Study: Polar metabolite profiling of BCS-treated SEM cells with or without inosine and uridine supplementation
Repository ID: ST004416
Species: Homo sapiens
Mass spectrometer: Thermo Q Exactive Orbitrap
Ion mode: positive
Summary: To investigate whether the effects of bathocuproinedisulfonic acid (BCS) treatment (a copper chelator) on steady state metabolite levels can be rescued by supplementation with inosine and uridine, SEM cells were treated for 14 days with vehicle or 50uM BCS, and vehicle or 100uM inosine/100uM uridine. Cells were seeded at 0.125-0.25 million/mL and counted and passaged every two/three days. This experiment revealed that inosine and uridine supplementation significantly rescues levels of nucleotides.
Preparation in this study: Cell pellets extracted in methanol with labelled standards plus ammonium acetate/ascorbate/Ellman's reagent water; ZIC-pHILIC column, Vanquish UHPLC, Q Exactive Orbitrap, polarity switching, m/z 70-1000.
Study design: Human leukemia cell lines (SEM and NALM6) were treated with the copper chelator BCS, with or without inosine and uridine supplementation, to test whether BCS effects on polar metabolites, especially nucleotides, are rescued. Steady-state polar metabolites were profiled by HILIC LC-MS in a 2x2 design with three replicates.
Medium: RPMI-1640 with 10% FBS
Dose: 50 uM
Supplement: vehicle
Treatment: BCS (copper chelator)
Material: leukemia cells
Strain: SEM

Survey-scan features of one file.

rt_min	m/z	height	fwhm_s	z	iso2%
10.19	124.039	8.0e4	15	-	-
10.21	354.336	2.1e5	29	-	-
10.21	286.055	1.4e5	17	-	-
10.21	570.457	8.9e4	35	-	-
10.21	147.029	8.2e4	15	-	-
10.21	241.067	7.6e4	12	-	-
10.23	759.974	2.4e5	14	-	-
10.23	81.998	9.1e4	14	-	-
10.25	348.070	4.8e5	42	1	-
10.25	364.066	4.5e5	19	-	-
10.25	484.129	1.8e5	56	-	-
10.25	589.009	1.6e5	16	-	-
10.25	346.057	9.7e4	12	-	-
10.25	381.102	9.0e4	62	-	-
10.27	74.024	4.6e5	5	-	-
10.27	627.948	2.0e5	15	-	-
10.27	399.105	1.0e5	15	-	-
10.27	212.085	9.0e4	52	-	-
10.27	218.047	8.8e4	17	-	-
10.27	310.310	7.7e4	15	-	-
10.27	548.504	7.3e4	15	-	-
10.29	102.128	7.1e5	131	-	-
10.29	134.039	2.8e5	9	-	-
10.29	547.000	1.6e5	19	-	-
10.29	152.057	1.2e5	17	-	-
10.29	363.071	8.0e4	9	-	-
10.29	117.102	7.8e4	5	-	-
10.29	448.233	5.6e4	10	-	-
10.30	134.085	1.9e5	14	-	-
10.30	177.113	1.8e5	13	-	-
10.30	188.092	1.8e5	121	-	-
10.30	551.953	1.6e5	21	-	-
10.30	155.107	1.1e5	40	-	-
10.30	545.959	9.7e4	27	-	-
10.30	163.133	8.3e4	31	-	-
10.30	400.305	8.1e4	24	-	-
10.30	315.174	7.9e4	188	-	-
10.30	269.211	7.2e4	19	-	-
10.30	343.040	7.0e4	8	-	-
10.30	560.925	6.6e4	9	-	-
10.30	293.050	6.5e4	7	-	-
10.30	165.018	5.6e4	12	-	-
10.32	303.047	5.0e5	21	-	-
10.32	176.989	2.1e5	7	-	-
10.32	231.097	2.0e5	6	-	-
10.32	681.482	7.8e4	22	-	-
10.32	665.464	5.9e4	20	-	-
10.34	157.061	3.0e5	14	-	-
10.34	245.194	1.5e5	119	-	-
10.34	242.175	9.8e4	73	-	-
10.34	458.307	8.5e4	10	-	-
10.34	106.086	7.1e4	38	-	-
10.34	161.096	6.6e4	16	-	-
10.34	254.211	6.0e4	17	-	-
10.36	381.082	7.4e5	24	-	-
10.36	706.014	7.4e5	14	1	21
10.36	178.048	4.1e5	15	-	-
10.36	514.385	1.1e5	15	-	-
10.36	172.141	9.8e4	71	-	-
10.36	449.337	9.7e4	97	-	-
10.36	160.097	8.0e4	35	-	-
10.36	160.037	8.0e4	7	-	-
10.36	213.123	7.5e4	7	-	-
10.36	180.102	5.9e4	10	-	-
10.36	199.169	5.6e4	6	-	-
10.38	215.006	4.0e5	20	-	-
10.38	200.067	2.1e5	13	-	-
10.38	135.042	1.7e5	14	-	-
10.38	175.072	1.7e5	13	-	-
10.38	243.026	1.6e5	13	-	-
10.38	445.383	1.2e5	196	-	-
10.38	727.997	1.0e5	14	-	-
10.38	240.059	8.9e4	15	-	-
10.38	518.257	7.5e4	103	-	-
10.38	144.138	7.4e4	26	-	-
10.38	141.030	7.3e4	6	-	-
10.38	189.196	7.1e4	93	-	-
10.38	353.324	6.8e4	47	-	-
10.38	882.056	6.7e4	6	-	-
10.40	177.059	4.0e5	13	-	-
10.40	134.050	4.0e5	13	-	-
10.40	177.044	3.6e5	12	-	-
10.40	391.044	2.3e5	20	-	-
10.40	70.029	1.8e5	15	-	-
10.40	184.082	1.6e5	28	-	-
10.40	177.061	1.4e5	17	-	-
10.40	803.990	8.7e4	13	-	-
10.40	81.045	7.2e4	30	-	-
10.40	290.240	6.8e4	14	-	-
10.40	152.071	6.6e4	14	-	-
10.40	134.055	6.6e4	10	-	-
10.40	251.047	6.3e4	84	-	-
10.40	228.232	5.9e4	12	-	-
10.40	813.682	5.4e4	15	-	-
10.40	393.290	5.3e4	7	-	-
10.42	375.075	4.7e5	12	-	-
10.42	156.026	3.9e5	16	-	-
10.42	89.043	1.2e5	13	-	-
10.42	429.037	1.2e5	28	-	-
10.42	216.196	1.1e5	64	-	-
10.42	87.055	1.0e5	15	-	-
10.42	506.257	8.5e4	83	-	-
10.42	221.014	8.2e4	13	-	-
10.42	86.096	8.1e4	19	-	-
10.42	71.939	8.1e4	41	-	-
10.42	477.368	7.8e4	13	-	-
10.42	358.367	7.5e4	30	-	-
10.42	502.243	6.8e4	41	-	-
10.44	387.033	2.6e5	21	-	-
10.44	177.115	1.5e5	12	-	-
10.44	567.969	1.0e5	30	-	-
10.44	175.148	9.0e4	92	-	-
10.44	744.081	7.7e4	9	-	-
10.44	200.030	7.7e4	13	-	-
10.44	468.389	7.5e4	7	-	-
10.44	203.062	6.9e4	26	-	-
10.44	134.117	6.5e4	19	-	-
10.44	388.254	4.8e4	13	-	-
10.46	319.113	2.3e5	15	-	-
10.46	134.004	1.5e5	15	-	-
10.46	433.331	1.0e5	155	-	-
10.46	463.089	9.0e4	10	-	-
10.46	328.109	7.7e4	26	-	-
10.46	188.128	7.1e4	99	-	-
10.46	461.206	5.4e4	18	-	-
10.48	529.989	1.9e5	20	-	-
10.48	260.197	1.0e5	21	-	-
10.48	172.060	9.8e4	22	-	-
10.48	166.086	8.2e4	121	-	-
10.48	308.069	6.8e4	12	-	-
10.48	407.081	5.2e4	19	-	-
10.48	271.226	5.0e4	10	-	-
10.50	375.114	4.5e5	14	1	-
10.50	463.071	1.1e5	27	-	-
10.52	524.125	8.0e4	10	-	-
10.52	205.082	6.4e4	12	-	-
10.52	271.044	6.4e4	8	-	-
10.52	790.621	6.3e4	49	-	-
10.52	272.222	5.6e4	9	-	-
10.54	365.069	8.0e5	15	1	-
10.54	470.080	7.9e5	14	1	-
10.54	360.113	7.6e5	14	1	-
10.54	307.065	5.5e5	15	-	-
10.54	381.042	1.9e5	13	-	-
10.54	324.092	1.3e5	26	-	-
10.54	428.384	1.0e5	215	-	-
10.54	469.000	9.9e4	35	-	-
10.54	386.037	8.0e4	8	-	-
10.54	275.038	7.1e4	16	-	-
10.54	438.221	5.6e4	21	-	-
10.54	485.053	4.6e4	10	-	-
10.56	88.112	2.8e5	102	-	-
10.56	287.087	1.8e5	14	-	-
10.56	398.073	6.1e4	23	-	-
10.56	152.034	5.6e4	12	-	-
10.58	158.045	1.1e5	14	-	-
10.58	329.047	8.6e4	36	-	-
10.58	290.240	6.6e4	21	-	-
10.58	435.219	4.9e4	9	-	-
10.60	363.151	1.6e5	12	-	-
10.60	484.276	1.6e5	19	-	-
10.60	631.170	1.3e5	8	-	-
10.60	386.092	1.0e5	23	-	-
10.60	86.096	5.6e4	15	-	-
10.61	470.114	1.6e5	20	-	-
10.61	505.070	1.5e5	16	-	-
10.61	263.087	1.0e5	18	-	-
10.61	123.092	9.2e4	82	-	-
10.61	242.066	7.7e4	8	-	-
10.61	241.082	7.5e4	7	-	-
10.61	570.457	6.9e4	7	-	-
10.61	331.002	6.3e4	19	-	-
10.61	452.103	6.2e4	13	-	-
10.61	205.155	5.9e4	20	-	-
10.63	343.053	3.5e5	15	-	-
10.63	475.069	1.3e5	23	-	-
10.63	371.315	9.3e4	118	-	-
10.63	350.156	7.2e4	12	-	-
10.63	477.368	6.9e4	175	-	-
10.63	314.107	6.0e4	22	-	-
10.63	213.039	5.6e4	7	-	-
10.63	254.108	5.5e4	15	-	-
10.63	468.389	4.5e4	13	-	-
10.63	287.038	4.4e4	7	-	-
10.65	259.045	1.2e5	18	-	-
10.65	442.099	6.1e4	13	-	-
10.67	278.087	4.4e5	5	-	-
10.67	321.092	3.2e5	7	-	-
10.67	231.097	2.7e5	7	-	-
10.67	319.077	2.4e5	9	-	-
10.67	239.066	2.4e5	9	-	-
10.67	257.077	2.1e5	9	-	-
10.67	232.081	1.8e5	9	-	-
10.67	296.097	1.7e5	12	-	-
10.67	249.108	1.6e5	9	-	-
10.67	301.053	1.5e5	29	-	-
10.67	184.082	1.2e5	14	-	-
10.67	426.068	1.1e5	25	-	-
10.67	214.071	9.5e4	21	-	-
10.67	187.000	9.2e4	16	-	-
10.67	228.060	7.0e4	6	-	-
10.67	112.087	6.2e4	20	-	-
10.67	178.071	5.6e4	14	-	-
10.69	404.025	1.6e5	20	-	-
10.69	482.997	1.3e5	27	-	-
10.69	184.067	1.2e5	34	-	-
10.69	415.028	1.1e5	21	-	-
10.69	365.105	8.2e4	40	-	-
10.69	196.982	7.1e4	28	-	-
10.69	350.071	5.4e4	53	-	-
10.69	227.212	5.3e4	16	-	-
10.69	435.075	5.2e4	23	-	-
10.69	193.054	5.1e4	14	-	-
10.69	175.043	4.6e4	12	-	-
10.71	441.067	3.4e5	21	-	-
10.71	191.019	9.2e4	21	-	-
10.71	542.116	8.6e4	25	-	-
10.71	167.034	6.7e4	33	-	-
10.71	304.033	6.2e4	25	-	-
10.73	447.018	7.4e5	21	1	-
10.73	246.985	7.4e5	26	-	-
10.73	181.008	5.2e5	28	-	-
10.73	462.992	4.6e5	18	1	-
10.73	446.022	2.0e5	21	-	-
10.73	461.996	1.2e5	15	-	-
10.73	299.037	8.2e4	21	-	-
10.73	182.081	6.4e4	78	-	-
10.73	176.140	5.3e4	8	-	-
10.73	488.124	4.9e4	19	-	-
10.73	180.175	4.5e4	9	-	-
10.73	213.123	4.3e4	7	-	-
10.73	170.081	4.2e4	12	-	-
10.75	249.071	9.9e4	19	-	-
10.75	290.145	9.8e4	15	-	-
10.75	560.126	8.9e4	26	-	-
10.75	323.060	7.1e4	14	-	-
10.75	291.082	7.0e4	11	-	-
10.75	746.567	4.8e4	30	-	-
10.75	213.094	4.5e4	9	-	-
10.77	330.029	2.8e5	25	-	-
10.77	319.064	2.3e5	36	-	-
10.77	404.103	1.1e5	14	-	-
10.77	525.090	8.1e4	22	-	-
10.77	395.086	7.6e4	11	-	-
10.77	408.006	6.8e4	20	-	-
10.77	417.064	5.4e4	28	-	-
10.77	389.032	5.0e4	7	-	-
10.79	238.038	3.6e5	15	-	-
10.79	247.988	6.3e4	19	-	-
10.79	493.080	6.3e4	11	-	-
10.79	407.081	6.2e4	51	-	-
10.79	329.033	6.0e4	25	-	-
10.79	261.037	5.8e4	8	-	-
10.79	548.504	5.3e4	12	-	-
10.79	105.110	5.2e4	7	-	-
10.79	271.227	4.6e4	8	-	-
10.81	334.984	1.2e5	23	-	-
10.81	447.074	7.8e4	34	-	-
10.81	248.983	7.1e4	18	-	-
10.81	391.086	6.3e4	28	-	-
10.81	313.064	4.7e4	6	-	-
10.83	340.079	2.7e5	12	-	-
10.83	427.100	2.2e5	34	-	-
10.83	354.083	1.1e5	19	-	-
10.83	409.059	9.7e4	15	-	-
10.83	472.048	6.7e4	19	-	-
10.85	344.108	4.0e5	19	1	-
10.85	333.043	3.9e5	27	1	-
10.85	232.043	3.1e5	41	-	-
10.85	308.090	5.8e4	52	-	-
10.85	388.254	5.6e4	15	-	-
10.85	294.115	5.5e4	106	-	-
10.85	455.021	5.5e4	9	-	-
10.85	351.054	5.5e4	16	-	-
10.85	458.114	5.4e4	35	-	-
10.85	233.066	5.0e4	45	-	-
10.87	291.032	3.1e5	15	-	-
10.87	477.085	2.6e5	32	1	-
10.87	449.034	1.6e5	13	-	-
10.87	444.079	1.5e5	14	-	-
10.87	364.098	1.5e5	13	-	-
10.87	450.066	1.4e5	26	-	-
10.87	445.110	1.0e5	32	-	-
10.87	359.058	8.3e4	52	-	-
10.87	236.057	6.5e4	20	-	-
10.87	358.367	6.1e4	120	-	-
10.87	349.075	5.8e4	28	-	-
10.87	184.139	5.6e4	8	-	-
10.87	752.513	4.3e4	15	-	-
10.89	746.098	2.6e5	15	1	-
10.89	174.998	1.2e5	21	-	-
10.89	392.062	1.1e5	33	-	-
10.89	426.103	6.5e4	32	-	-
10.89	431.079	6.2e4	27	-	-
10.91	432.055	1.5e5	25	-	-
10.91	214.032	9.1e4	44	-	-
10.91	349.016	6.5e4	15	-	-
10.91	203.062	5.8e4	26	-	-
10.91	360.053	5.5e4	13	-	-
10.91	389.070	5.3e4	27	-	-
10.91	454.119	5.2e4	14	-	-
10.93	338.071	2.3e5	26	-	-
10.93	740.010	1.1e5	19	-	-
10.93	529.080	9.6e4	24	-	-
10.93	184.007	6.5e4	9	-	-
10.93	207.061	6.5e4	34	-	-
10.93	337.000	6.3e4	18	-	-
10.93	160.060	6.0e4	71	-	-
10.93	401.070	5.6e4	16	-	-
10.93	426.124	4.9e4	11	-	-
10.93	193.008	4.8e4	11	-	-
10.95	303.032	2.6e5	17	-	-
10.95	458.307	6.1e4	169	-	-
10.95	570.457	5.6e4	149	-	-
10.95	393.290	5.5e4	14	-	-
10.97	166.071	8.5e5	11	-	-
10.97	278.087	3.7e5	9	-	-
10.97	321.092	2.9e5	15	-	-
10.97	239.066	1.8e5	6	-	-
10.97	347.071	1.6e5	22	-	-
10.97	400.088	1.3e5	17	-	-
10.97	233.077	8.1e4	63	-	-
10.97	164.103	7.3e4	66	-	-
10.97	112.087	7.0e4	14	-	-
10.97	212.087	6.7e4	22	-	-
10.97	246.061	6.1e4	41	-	-
10.97	368.082	5.9e4	20	-	-
10.97	200.041	5.9e4	9	-	-
10.97	287.038	5.8e4	22	-	-
10.97	141.066	5.7e4	8	-	-
10.97	178.071	5.1e4	17	-	-
10.97	242.066	4.5e4	7	-	-
10.97	86.096	4.4e4	9	-	-
10.99	233.027	2.5e5	20	-	-
10.99	356.082	1.7e5	70	-	-
10.99	211.019	9.2e4	19	-	-
10.99	247.045	8.3e4	25	-	-
10.99	255.008	7.2e4	19	-	-
10.99	115.964	5.2e4	7	-	-
10.99	396.198	4.7e4	7	-	-
11.01	190.035	3.7e5	48	-	-
11.01	307.077	1.8e5	12	-	-
11.01	230.027	1.0e5	42	-	-
11.01	229.045	5.7e4	12	-	-
11.01	433.095	4.4e4	18	-	-
11.03	247.056	4.1e5	17	-	-
11.03	345.042	1.4e5	24	-	-
11.03	507.098	1.3e5	25	-	-
11.03	82.014	9.1e4	21	-	-
11.03	495.096	7.2e4	18	-	-
11.03	270.001	5.7e4	9	-	-
11.03	144.029	4.6e4	21	-	-
11.05	619.165	4.0e5	13	1	-
11.05	195.025	3.6e5	14	-	-
11.05	358.097	2.4e5	45	-	-
11.05	236.051	1.1e5	12	-	-
11.05	125.038	7.7e4	25	-	-
11.05	157.988	6.5e4	12	-	-
11.05	197.023	6.3e4	9	-	-
11.05	537.192	5.0e4	30	-	-
11.05	158.986	4.9e4	12	-	-
11.05	244.045	4.6e4	12	-	-
11.05	229.034	4.5e4	7	-	-
11.07	170.093	6.6e5	77	1	-
11.07	366.066	2.4e5	22	-	-
11.07	310.087	1.5e5	12	-	-
11.07	156.991	1.1e5	15	-	-
11.07	228.975	9.9e4	15	-	-
11.07	259.092	9.9e4	17	-	-
11.07	618.197	9.5e4	6	-	-
11.07	184.082	8.1e4	17	-	-
11.07	502.244	4.9e4	38	-	-
11.09	277.103	3.6e5	15	-	-
11.09	225.072	3.2e5	44	-	-
11.09	363.053	2.3e5	42	-	-
11.09	175.144	1.8e5	20	-	-
11.09	340.087	1.7e5	20	-	-
11.09	590.089	1.4e5	14	-	-
11.09	231.061	1.0e5	44	-	-
11.09	613.158	9.6e4	15	-	-
11.09	117.113	6.3e4	23	-	-
11.09	264.047	5.8e4	26	-	-
11.09	263.049	5.4e4	23	-	-
11.09	280.100	5.2e4	39	-	-
11.09	154.086	4.8e4	185	-	-
11.09	379.027	4.4e4	12	-	-
11.09	167.107	4.2e4	7	-	-
11.11	322.076	2.7e5	25	-	-
11.11	447.346	5.0e4	49	-	-
11.11	170.081	4.8e4	9	-	-
11.11	254.108	4.4e4	19	-	-
11.11	100.076	4.0e4	25	-	-
11.12	454.096	2.6e5	14	1	-
11.12	172.024	8.4e4	59	-	-
11.12	752.513	4.7e4	9	-	-
11.12	250.988	4.2e4	38	-	-
11.14	248.076	8.4e5	14	1	-
11.14	270.058	2.2e5	12	-	-
11.14	144.138	5.2e4	52	-	-
11.16	212.056	4.9e4	8	-	-
